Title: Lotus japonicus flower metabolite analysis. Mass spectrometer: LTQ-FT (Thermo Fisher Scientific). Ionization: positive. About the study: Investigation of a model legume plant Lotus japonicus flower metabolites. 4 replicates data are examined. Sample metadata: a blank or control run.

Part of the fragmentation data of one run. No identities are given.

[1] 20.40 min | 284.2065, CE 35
{"mz": [239.123, 240.171], "i": [100, 8]}

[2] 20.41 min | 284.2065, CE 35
{"mz": [239.147, 240.122], "i": [100, 8]}

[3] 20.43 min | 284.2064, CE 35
{"mz": [239.151, 240.174], "i": [100, 6]}

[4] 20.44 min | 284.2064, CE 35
{"mz": [239.109, 240.209], "i": [100, 8]}

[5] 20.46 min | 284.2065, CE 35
{"mz": [239.160, 240.243], "i": [100, 5]}

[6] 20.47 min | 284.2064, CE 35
{"mz": [239.072, 240.208], "i": [100, 8]}

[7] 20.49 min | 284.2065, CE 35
{"mz": [239.141, 240.244], "i": [100, 7]}

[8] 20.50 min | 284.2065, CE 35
{"mz": [239.132, 240.102], "i": [100, 8]}

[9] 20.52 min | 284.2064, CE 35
{"mz": [239.155, 240.225], "i": [100, 5]}

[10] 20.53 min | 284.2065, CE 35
{"mz": [239.102, 240.123], "i": [100, 7]}

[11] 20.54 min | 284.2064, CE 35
{"mz": [239.111, 240.095], "i": [100, 8]}

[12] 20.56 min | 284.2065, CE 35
{"mz": [239.060, 240.123], "i": [100, 7]}

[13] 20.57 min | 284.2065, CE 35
{"mz": [239.121, 240.208], "i": [100, 8]}

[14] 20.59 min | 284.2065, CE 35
{"mz": [239.126, 240.213], "i": [100, 8]}

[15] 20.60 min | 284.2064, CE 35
{"mz": [239.118, 240.188], "i": [100, 8]}

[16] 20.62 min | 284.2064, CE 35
{"mz": [239.110, 240.201], "i": [100, 9]}

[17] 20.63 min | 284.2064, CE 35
{"mz": [239.159, 240.255], "i": [100, 7]}

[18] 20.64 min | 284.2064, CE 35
{"mz": [239.119, 240.171], "i": [100, 8]}

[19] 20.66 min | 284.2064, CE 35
{"mz": [239.098, 240.092], "i": [100, 8]}

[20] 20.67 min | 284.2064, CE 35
{"mz": [239.131, 240.123], "i": [100, 8]}

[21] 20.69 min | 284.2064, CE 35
{"mz": [239.107, 240.188], "i": [100, 7]}

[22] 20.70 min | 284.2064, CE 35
{"mz": [239.137, 240.269], "i": [100, 8]}

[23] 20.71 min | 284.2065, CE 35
{"mz": [239.115, 240.121], "i": [100, 7]}

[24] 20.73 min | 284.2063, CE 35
{"mz": [239.125, 240.124], "i": [100, 6]}

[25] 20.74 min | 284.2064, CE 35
{"mz": [239.096, 240.156], "i": [100, 7]}

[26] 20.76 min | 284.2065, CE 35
{"mz": [239.150, 240.141], "i": [100, 7]}

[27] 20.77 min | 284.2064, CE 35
{"mz": [239.164, 240.231], "i": [100, 6]}

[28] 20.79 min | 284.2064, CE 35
{"mz": [239.115, 240.202], "i": [100, 6]}

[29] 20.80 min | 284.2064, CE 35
{"mz": [239.124, 240.102], "i": [100, 7]}

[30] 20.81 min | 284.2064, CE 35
{"mz": [239.136, 240.202], "i": [100, 8]}

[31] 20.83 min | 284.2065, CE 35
{"mz": [239.166, 240.132], "i": [100, 7]}

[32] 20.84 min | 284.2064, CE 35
{"mz": [239.131, 240.138], "i": [100, 7]}

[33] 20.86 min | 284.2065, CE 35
{"mz": [239.126, 240.129], "i": [100, 6]}

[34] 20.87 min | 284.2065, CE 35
{"mz": [239.091, 240.212], "i": [100, 5]}

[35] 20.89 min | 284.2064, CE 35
{"mz": [239.134, 240.173], "i": [100, 8]}

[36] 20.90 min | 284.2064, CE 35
{"mz": [239.078, 240.112], "i": [100, 9]}

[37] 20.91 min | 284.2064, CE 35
{"mz": [239.105, 240.204], "i": [100, 9]}

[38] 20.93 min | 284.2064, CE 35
{"mz": [239.124, 240.125], "i": [100, 6]}

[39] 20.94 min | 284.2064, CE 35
{"mz": [239.058, 240.207], "i": [100, 7]}

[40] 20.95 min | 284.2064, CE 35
{"mz": [239.100, 240.100], "i": [100, 8]}
